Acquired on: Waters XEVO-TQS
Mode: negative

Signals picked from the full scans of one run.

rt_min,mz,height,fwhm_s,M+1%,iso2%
1.45,324.705,3.4e6,26,-,-
1.45,218.243,3.2e6,24,-,-
1.45,220.804,3.1e6,34,-,-
1.45,241.290,3.0e6,37,-,-
1.45,140.777,2.7e6,24,-,-
1.45,382.831,2.3e6,24,-,-
1.45,140.905,2.1e6,21,-,-
1.49,240.778,4.2e6,50,-,-
1.49,264.913,3.8e6,24,-,-
1.49,235.976,3.4e6,21,-,-
1.49,220.676,3.3e6,21,-,-
1.49,174.645,3.2e6,63,-,-
1.49,224.773,3.2e6,21,-,-
1.49,221.124,3.0e6,53,-,-
1.49,381.231,2.7e6,16,-,-
1.49,238.793,2.6e6,24,-,-
1.49,298.906,2.6e6,42,-,-
1.49,201.342,2.6e6,47,-,-
1.54,62.347,4.3e6,50,-,-
1.54,196.860,4.0e6,47,-,-
1.54,235.656,3.9e6,21,-,-
1.54,240.714,3.8e6,32,-,-
1.54,209.920,3.8e6,32,-,-
1.54,220.996,3.7e6,32,-,-
1.54,283.478,3.5e6,37,-,-
1.54,292.953,3.4e6,18,-,-
1.54,293.145,3.3e6,40,-,-
1.54,225.093,3.1e6,24,-,-
1.54,238.857,3.0e6,16,-,-
1.54,237.897,3.0e6,47,-,-
1.54,140.969,2.9e6,66,-,-
1.54,193.147,2.5e6,18,-,-
1.54,292.761,2.5e6,37,-,-
1.54,248.588,2.5e6,18,-,-
1.54,299.290,2.4e6,29,-,-
1.54,137.768,2.4e6,21,-,-
1.54,274.836,2.4e6,26,-,-
1.54,264.657,2.3e6,37,-,-
1.58,170.996,4.3e6,24,-,-
1.58,225.733,4.1e6,61,-,-
1.58,310.941,4.0e6,53,-,-
1.58,174.581,3.9e6,24,-,-
1.58,172.724,3.8e6,26,-,-
1.58,217.731,3.8e6,45,-,-
1.58,220.868,3.7e6,34,-,-
1.58,217.795,3.6e6,58,-,-
1.58,119.009,3.6e6,55,-,-
1.58,265.169,3.5e6,34,-,-
1.58,225.029,3.5e6,21,-,-
1.58,236.040,3.5e6,32,-,-
1.58,218.947,3.4e6,47,-,-
1.58,235.400,3.4e6,45,-,-
1.58,238.921,3.3e6,50,-,-
1.58,193.019,3.2e6,18,-,-
1.58,338.917,3.1e6,50,-,-
1.58,293.017,3.1e6,21,-,-
1.58,141.033,3.0e6,47,-,-
1.58,298.842,2.9e6,16,-,-
1.58,217.667,2.8e6,37,-,-
1.58,220.612,2.8e6,21,-,-
1.58,212.929,2.7e6,42,-,-
1.58,218.755,2.6e6,50,-,-
1.58,274.772,2.5e6,42,-,-
1.58,119.265,2.5e6,37,-,-
1.63,224.837,4.2e6,24,-,-
1.63,219.587,4.1e6,34,-,-
1.63,225.669,4.0e6,29,-,-
1.63,174.837,3.8e6,50,-,-
1.63,137.960,3.5e6,16,-,-
1.63,175.157,3.5e6,40,-,-
1.63,197.052,3.5e6,24,-,-
1.63,292.697,2.8e6,18,-,-
1.63,424.824,2.6e6,37,-,-
1.67,225.157,4.3e6,16,-,-
1.67,220.228,4.3e6,34,-,-
1.67,174.709,4.0e6,50,-,-
1.67,225.861,3.9e6,37,-,-
1.67,221.060,3.9e6,53,-,-
1.67,374.573,3.7e6,45,-,-
1.67,196.796,3.7e6,50,-,-
1.67,175.029,3.6e6,34,-,-
1.67,225.413,3.3e6,37,-,-
1.67,374.893,3.3e6,47,-,-
1.67,196.988,3.2e6,24,-,-
1.67,225.925,3.2e6,40,-,-
1.67,218.819,3.1e6,63,-,-
1.67,224.709,3.1e6,16,-,-
1.67,197.116,3.1e6,16,-,-
1.67,221.188,3.0e6,16,-,-
1.67,200.573,2.9e6,37,-,-
1.67,374.701,2.9e6,32,-,-
1.67,266.513,2.8e6,29,-,-
1.67,119.137,2.8e6,53,-,-
1.67,237.769,2.7e6,58,-,-
1.67,210.945,2.7e6,37,-,-
1.67,173.108,2.6e6,18,-,-
1.67,225.989,2.6e6,45,-,-
1.67,248.780,2.6e6,21,-,-
1.67,140.841,2.5e6,42,-,-
1.67,276.948,2.4e6,18,-,-
